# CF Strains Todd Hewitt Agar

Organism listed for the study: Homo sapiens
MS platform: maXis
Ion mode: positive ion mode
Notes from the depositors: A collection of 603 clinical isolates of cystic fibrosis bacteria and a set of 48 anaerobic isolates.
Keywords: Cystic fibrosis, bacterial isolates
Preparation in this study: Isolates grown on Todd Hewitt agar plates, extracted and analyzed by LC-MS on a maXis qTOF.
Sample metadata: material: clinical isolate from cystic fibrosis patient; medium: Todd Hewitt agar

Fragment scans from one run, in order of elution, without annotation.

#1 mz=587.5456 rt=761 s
#MZ rel_int
587.5472 100.0
473.0937 13.8
417.2124 15.0
404.2282 17.5
386.9783 14.0
365.1686 15.3
347.2326 12.5
311.1915 18.8
288.1867 13.0
286.9529 16.0
274.1446 12.5
261.1883 16.5
252.9747 14.5
240.8926 13.8
226.9522 14.0
218.9183 15.8
216.9531 16.0
216.9233 14.0
191.9760 12.8
162.0517 14.5
145.0185 13.3
133.8841 14.0

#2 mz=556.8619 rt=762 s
#MZ rel_int
554.5389 37.3
553.3585 40.5
492.3584 41.2
451.2864 38.6
399.1086 36.6
391.0049 48.4
327.1993 37.3
292.2268 35.3
290.9437 34.6
286.9226 36.6
282.9730 41.2
270.9742 42.5
226.9534 87.6
216.9207 100.0
210.1671 39.9
208.8923 41.8
184.9734 37.3
158.9673 62.7
149.0269 52.9
148.0361 34.0
142.1648 43.8
90.9729 35.3

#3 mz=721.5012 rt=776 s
#MZ rel_int
703.4218 11.8
686.4344 8.7
685.4297 100.0
664.4391 9.3
608.3841 10.8
607.3793 13.6
578.5064 11.5
577.5164 9.9
552.3282 11.5
464.2397 7.9
460.8793 7.9
371.2362 9.1
364.8141 9.4
362.9106 8.5
315.1692 9.8
243.0223 10.8
210.0597 7.9
196.0178 8.6
182.9828 8.5
175.0256 8.3
154.9868 7.7
133.1119 8.5

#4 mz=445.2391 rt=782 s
#MZ rel_int
445.2421 100.0
443.3328 13.2
443.2748 17.3
421.3192 12.3
402.8463 11.2
400.2371 10.2
400.1575 10.7
399.2354 28.5
391.1305 8.0
357.1905 13.4
354.1715 13.2
341.1907 23.0
331.1211 17.5
299.1383 14.1
295.1940 13.0
264.0811 13.9
262.0562 13.9
183.0587 10.9
175.0346 18.5
150.0284 13.7
126.0258 13.4
91.0032 12.5

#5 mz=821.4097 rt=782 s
#MZ rel_int
761.4835 4.0
688.4568 5.4
687.4390 16.0
686.6754 4.3
686.5427 3.8
686.4405 46.1
685.5795 5.6
685.4349 100.0
664.4458 4.6
610.9395 3.5
567.2715 3.6
310.8344 3.7
290.1140 4.2
279.1841 5.1
162.1008 4.3
159.0879 3.4
158.9651 3.8
158.1214 3.5
158.0940 4.0
156.1383 4.6
144.0556 3.8
101.0959 4.8

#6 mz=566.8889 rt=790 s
#MZ rel_int
497.2635 10.1
365.9828 11.9
362.9231 9.7
362.8596 8.8
311.3029 11.5
300.6780 9.7
294.9448 11.4
285.3193 11.9
284.2860 9.3
275.2357 8.9
242.8440 8.4
226.9504 100.0
226.8735 9.5
210.0494 10.6
184.9765 11.2
184.8927 11.5
171.0909 8.8
163.1505 9.3
158.9660 47.7
90.9769 11.5
89.0625 13.2
64.9386 12.1

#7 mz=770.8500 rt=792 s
#MZ rel_int
586.9703 6.1
505.0152 5.7
480.8745 6.5
430.9145 19.6
390.1058 6.0
369.1917 6.1
363.9258 6.2
362.9249 31.4
308.9272 5.9
294.9403 10.0
246.0076 7.0
227.9615 14.8
226.9931 8.2
226.9523 100.0
226.9003 6.5
224.8746 6.3
195.0021 11.1
164.0112 5.6
158.9637 11.4
142.1697 6.7
110.0756 5.9
90.9787 16.7

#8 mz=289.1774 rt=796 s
#MZ rel_int
245.0637 16.5
242.2554 19.7
206.1834 20.1
188.0679 74.0
187.0504 26.0
176.0705 37.8
175.0948 30.3
175.0632 100.0
174.1045 17.7
167.1072 20.1
148.0891 23.6
148.0580 22.8
147.0665 44.1
146.0595 17.7
131.0699 27.2
128.0492 16.5
125.0815 16.9
124.0863 38.6
118.0638 25.6
107.0598 23.2
103.0561 22.4
100.9859 19.3

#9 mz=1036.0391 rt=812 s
#MZ rel_int
979.6130 9.1
944.9919 19.4
944.1392 7.9
943.9906 100.0
940.1730 8.0
935.2422 9.2
922.0059 8.2
896.8817 8.0
880.6671 7.9
875.8128 15.0
867.9648 8.4
848.9077 7.7
784.4469 20.2
767.8051 9.9
766.0378 11.2
369.1955 10.3
250.9429 7.7
229.0283 11.3
178.0109 8.2
176.0299 10.5
135.0045 9.6
115.0891 14.1
